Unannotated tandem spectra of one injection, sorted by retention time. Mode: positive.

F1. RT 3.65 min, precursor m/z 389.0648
116.9680 (285) / 134.9784 (41) / 195.0359 (1000) / 371.0545 (176) / 389.0645 (71).

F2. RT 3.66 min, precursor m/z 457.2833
314.9888 (57) / 323.2249 (1000) / 341.2346 (144) / 396.9905 (66) / 397.2614 (144) / 457.2831 (755).

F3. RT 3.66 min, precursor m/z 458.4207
83.0876 (50) / 100.1124 (1000) / 323.2246 (289) / 324.2300 (883) / 342.2397 (138) / 398.2571 (240) / 398.2756 (49) / 456.8407 (42) / 458.4173 (149).

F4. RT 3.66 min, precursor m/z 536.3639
195.0364 (98) / 281.0426 (118) / 281.0561 (50) / 342.0766 (56) / 364.3539 (48) / 395.3510 (1000) / 395.3671 (174) / 415.0227 (61) / 476.2644 (44) / 503.0998 (101) / 518.3558 (372).

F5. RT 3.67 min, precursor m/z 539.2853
381.3057 (55) / 405.2284 (235) / 479.2647 (1000) / 539.2855 (237).

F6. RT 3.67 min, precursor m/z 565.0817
116.9681 (45) / 195.0348 (269) / 310.9944 (56) / 329.0055 (107) / 353.0478 (43) / 371.0529 (1000) / 565.0772 (71).

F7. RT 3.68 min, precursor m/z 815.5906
323.2250 (244) / 397.2602 (86) / 415.2747 (46) / 457.2817 (1000) / 663.5211 (96) / 681.5323 (103) / 755.5676 (348) / 815.5895 (909).

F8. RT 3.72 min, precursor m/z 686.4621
279.1222 (205) / 310.3139 (126) / 311.3158 (148) / 335.1830 (41) / 341.2992 (25) / 431.0921 (28) / 445.1534 (38) / 445.1863 (552) / 501.2409 (147) / 557.3067 (39) / 557.3322 (71) / 669.5186 (23) / 669.6355 (97) / 686.4573 (1000).

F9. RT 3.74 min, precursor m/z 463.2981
104.9934 (90) / 329.2405 (78) / 381.2986 (1000) / 403.2776 (148) / 446.1202 (42) / 463.2955 (240).

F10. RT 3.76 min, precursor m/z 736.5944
245.1586 (47) / 267.2686 (62) / 268.2720 (56) / 323.2249 (74) / 341.3051 (274) / 342.3083 (339) / 343.3117 (189) / 359.3156 (338) / 360.3197 (498) / 361.3214 (336) / 376.3409 (194) / 377.3465 (287) / 378.2902 (954) / 378.3480 (195) / 415.2735 (51) / 557.4440 (1000) / 557.9443 (52) / 736.5952 (177).

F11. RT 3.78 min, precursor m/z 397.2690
121.0314 (14) / 149.0247 (91) / 150.0236 (57) / 262.1658 (21) / 323.2208 (64) / 341.2410 (39) / 380.2163 (8) / 397.2727 (1000).

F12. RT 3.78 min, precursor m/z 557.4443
223.0474 (44) / 245.1603 (77) / 323.2253 (247) / 341.3075 (47) / 378.2879 (1000) / 415.2704 (89) / 557.4380 (908).

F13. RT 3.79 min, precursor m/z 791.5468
323.2249 (192) / 341.2356 (28) / 397.2617 (103) / 415.2714 (93) / 433.2401 (86) / 489.3105 (19) / 606.5573 (48) / 663.5235 (152) / 681.5321 (226) / 755.5691 (267) / 791.5473 (1000).

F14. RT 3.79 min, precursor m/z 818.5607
323.2260 (143) / 397.2626 (55) / 460.2588 (624) / 681.5327 (30) / 755.5717 (47) / 756.5746 (55) / 818.5657 (1000).

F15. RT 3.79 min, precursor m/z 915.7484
378.2886 (521) / 557.4428 (1000) / 557.9431 (48) / 736.5960 (273).

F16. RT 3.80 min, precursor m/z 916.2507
378.2893 (411) / 378.7903 (307) / 557.4435 (722) / 557.9443 (1000) / 736.5961 (77) / 737.1013 (281).

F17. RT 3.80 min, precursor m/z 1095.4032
378.2888 (308) / 378.7925 (153) / 557.4419 (996) / 557.9452 (1000) / 558.4493 (53) / 736.5972 (203) / 737.0988 (446) / 737.5934 (45) / 916.2479 (115).

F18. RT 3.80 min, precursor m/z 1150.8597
755.5748 (76) / 756.5721 (176) / 791.5449 (499) / 792.5500 (1000) / 1150.8566 (192).

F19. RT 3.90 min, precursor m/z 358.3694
88.0771 (9) / 106.0880 (7) / 152.0629 (7) / 229.0411 (7) / 256.9652 (20) / 340.3577 (50) / 341.0944 (160) / 358.3680 (1000).

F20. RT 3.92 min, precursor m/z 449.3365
59.0634 (1000) / 116.9693 (143) / 195.0362 (117) / 195.0462 (46) / 255.0047 (180) / 255.1261 (42) / 272.9774 (54) / 330.9247 (75) / 359.2100 (50) / 381.3079 (107) / 414.3287 (67) / 431.0124 (41) / 431.0303 (82) / 432.3424 (41) / 449.3398 (965).

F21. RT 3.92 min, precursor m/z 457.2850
323.2248 (1000) / 341.2354 (93) / 397.2634 (131) / 457.2844 (625).

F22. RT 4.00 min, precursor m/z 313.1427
59.0653 (41) / 65.0404 (75) / 91.0546 (846) / 118.0854 (43) / 119.0922 (43) / 149.0230 (1000) / 205.0806 (75) / 205.0930 (180) / 295.0988 (46) / 296.2443 (46) / 313.1420 (223).

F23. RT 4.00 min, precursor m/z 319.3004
53.0409 (22) / 67.0619 (73) / 81.0717 (147) / 95.0831 (29) / 95.1010 (87) / 125.1035 (266) / 125.1102 (33) / 133.1046 (34) / 170.1012 (39) / 245.2319 (46) / 269.2246 (97) / 302.1349 (206) / 319.2963 (1000).

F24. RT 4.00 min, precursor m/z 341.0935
57.0725 (49) / 85.1042 (8) / 91.0577 (67) / 136.9346 (20) / 158.9043 (22) / 158.9995 (33) / 159.0368 (33) / 166.0779 (17) / 171.0551 (57) / 196.0379 (37) / 215.0363 (13) / 236.9510 (40) / 247.0583 (75) / 259.0671 (42) / 280.9265 (15) / 341.0970 (1000).

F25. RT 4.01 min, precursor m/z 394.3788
59.0629 (1000) / 195.1221 (62) / 232.9824 (86) / 250.9920 (50) / 293.0011 (78) / 334.0324 (54) / 377.3229 (129) / 394.3800 (424).

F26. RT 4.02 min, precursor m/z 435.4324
100.1124 (1000) / 195.0381 (146) / 195.0514 (73) / 217.0184 (154) / 314.9877 (359) / 375.0095 (126) / 375.1366 (76) / 400.3408 (104) / 418.3432 (200) / 435.4310 (533).

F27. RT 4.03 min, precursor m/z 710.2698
83.0878 (21) / 100.1123 (411) / 133.0859 (18) / 135.0665 (46) / 536.9981 (36) / 537.0223 (146) / 710.2739 (1000).

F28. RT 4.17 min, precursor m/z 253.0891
59.0631 (454) / 116.9682 (805) / 134.9789 (63) / 195.0360 (1000) / 253.0903 (117).

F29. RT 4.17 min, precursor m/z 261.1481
98.9756 (1000) / 99.9787 (237) / 140.0013 (261) / 141.0037 (175) / 141.0407 (46) / 142.0347 (46) / 158.9953 (329) / 159.0321 (223) / 160.0017 (238) / 160.0372 (248) / 201.0227 (77) / 201.0393 (150) / 201.0652 (183) / 226.1128 (93).

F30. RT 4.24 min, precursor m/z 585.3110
116.9687 (116) / 195.0361 (1000) / 479.2707 (62) / 585.3030 (62) / 585.3157 (68).

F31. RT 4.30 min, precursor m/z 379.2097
59.0627 (122) / 149.0241 (618) / 154.9288 (128) / 172.9385 (71) / 195.0348 (202) / 196.9381 (144) / 198.8976 (110) / 201.0443 (73) / 214.9522 (1000) / 217.0219 (176) / 232.9713 (93) / 249.0760 (69) / 256.9711 (184) / 257.0016 (98) / 258.9562 (563) / 261.1505 (111) / 275.0027 (130) / 279.0958 (237) / 280.0977 (520) / 299.0076 (68) / 318.9331 (87) / 318.9655 (79) / 318.9745 (100) / 319.0118 (223) / 345.3100 (223) / 361.3396 (93) / 362.3338 (205) / 379.2094 (157).

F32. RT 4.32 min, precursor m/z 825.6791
117.0920 (42) / 175.1334 (99) / 233.1772 (78) / 291.2231 (53) / 541.3934 (1000) / 808.6155 (46) / 808.6481 (229) / 825.6793 (718).

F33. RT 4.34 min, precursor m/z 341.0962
59.0623 (47) / 75.0454 (6) / 91.0503 (11) / 152.0647 (75) / 158.9975 (13) / 165.0713 (14) / 165.0816 (14) / 167.1047 (27) / 171.0543 (18) / 221.0252 (5) / 229.0405 (5) / 259.0748 (23) / 280.8783 (18) / 295.2004 (24) / 296.9696 (6) / 322.9177 (13) / 323.2170 (13) / 324.3077 (6) / 324.3318 (25) / 341.0955 (1000).

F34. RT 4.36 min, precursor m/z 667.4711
59.0608 (207) / 195.0379 (147) / 431.3765 (24) / 431.4044 (49) / 552.4990 (55) / 580.4155 (85) / 603.4183 (115) / 667.4651 (1000).

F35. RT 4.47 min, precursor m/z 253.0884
59.0629 (361) / 116.9682 (716) / 134.9792 (53) / 195.0361 (1000) / 253.0898 (111).

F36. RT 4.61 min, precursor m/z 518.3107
180.9760 (226) / 360.3217 (613) / 458.2830 (25) / 518.3109 (1000).

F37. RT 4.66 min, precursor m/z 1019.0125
343.3482 (45) / 344.3503 (1000) / 681.6826 (781) / 1019.0218 (104).

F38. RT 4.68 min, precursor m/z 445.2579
164.9859 (44) / 178.9987 (123) / 195.0393 (69) / 247.0621 (60) / 410.3765 (58) / 427.2509 (1000).

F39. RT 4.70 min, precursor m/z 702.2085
149.0459 (39) / 207.0326 (50) / 223.0610 (194) / 267.0005 (125) / 281.0525 (220) / 297.0822 (85) / 315.0923 (50) / 326.9731 (34) / 341.0196 (354) / 355.0690 (749) / 359.0287 (75) / 371.0984 (665) / 429.0879 (521) / 445.1184 (389) / 445.1417 (34) / 519.1410 (48) / 667.1655 (172) / 702.2067 (1000).

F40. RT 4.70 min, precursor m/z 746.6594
360.3224 (475) / 409.3275 (1000) / 746.6597 (149).

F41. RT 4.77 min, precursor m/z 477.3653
59.0635 (889) / 195.0387 (89) / 409.3381 (53) / 417.1690 (36) / 460.2696 (150) / 477.3706 (1000).

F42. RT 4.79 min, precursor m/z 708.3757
88.0772 (114) / 509.1823 (17) / 565.2449 (14) / 621.3067 (145) / 708.3759 (1000).

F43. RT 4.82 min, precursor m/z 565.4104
215.1431 (41) / 223.0513 (241) / 271.2061 (64) / 279.1142 (157) / 335.1765 (88) / 397.0601 (60) / 453.1210 (299) / 509.1829 (1000).

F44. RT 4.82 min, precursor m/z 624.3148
216.1412 (7) / 223.0534 (20) / 224.0545 (23) / 225.0597 (18) / 242.0675 (8) / 271.2075 (8) / 272.2105 (18) / 273.2163 (13) / 279.1169 (9) / 280.1158 (19) / 281.1215 (19) / 282.1223 (7) / 335.1811 (12) / 336.1805 (19) / 337.1808 (21) / 338.1833 (12) / 400.0704 (8) / 434.1563 (7) / 454.1283 (6) / 455.1227 (33) / 456.1288 (28) / 510.1851 (24) / 511.1911 (98) / 512.1928 (157) / 566.2573 (9) / 567.2516 (46) / 568.2531 (141) / 624.3149 (1000).

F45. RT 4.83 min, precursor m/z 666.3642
509.1823 (105) / 565.2418 (85) / 621.3081 (896) / 666.3644 (1000).

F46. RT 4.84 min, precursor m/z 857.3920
195.0356 (211) / 237.0831 (1000) / 672.5042 (195) / 857.3802 (382).

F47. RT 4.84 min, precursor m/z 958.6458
509.1854 (92) / 565.2455 (114) / 621.3073 (1000) / 958.6369 (433).

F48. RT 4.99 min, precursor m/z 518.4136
83.0880 (35) / 100.1130 (604) / 324.2351 (29) / 341.3032 (39) / 369.3493 (111) / 419.3148 (28) / 458.2826 (51) / 483.3890 (34) / 501.2960 (24) / 518.4171 (1000).

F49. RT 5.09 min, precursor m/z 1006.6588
377.1977 (11) / 415.1787 (16) / 471.2383 (12) / 487.1974 (24) / 527.2996 (13) / 543.2588 (23) / 599.3115 (27) / 599.3406 (11) / 635.2467 (46) / 653.2542 (93) / 663.4911 (9) / 675.3300 (13) / 675.3546 (16) / 691.3063 (32) / 709.3232 (113) / 711.4493 (19) / 731.4114 (18) / 747.3782 (30) / 765.3839 (139) / 781.3906 (9) / 803.4361 (21) / 821.4457 (117) / 877.5074 (20) / 899.5770 (9) / 944.4615 (118) / 946.4868 (9) / 1003.4261 (15) / 1006.6551 (1000).

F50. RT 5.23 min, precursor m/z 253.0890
59.0628 (381) / 116.9678 (755) / 134.9784 (62) / 195.0359 (1000) / 253.0902 (112).

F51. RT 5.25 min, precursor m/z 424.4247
59.0629 (765) / 89.0584 (39) / 133.0841 (110) / 149.0213 (309) / 195.0333 (57) / 230.2587 (83) / 239.1467 (356) / 344.2352 (102) / 389.2991 (81) / 407.3392 (290) / 424.4232 (1000).

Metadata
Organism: Mus musculus
This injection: time: 36 weeks of age; treatment: high-fat diet (54% kcal lard); method: QTOF positive mode; material: sciatic nerve; strain: BTBR; genotype: wild type
Study: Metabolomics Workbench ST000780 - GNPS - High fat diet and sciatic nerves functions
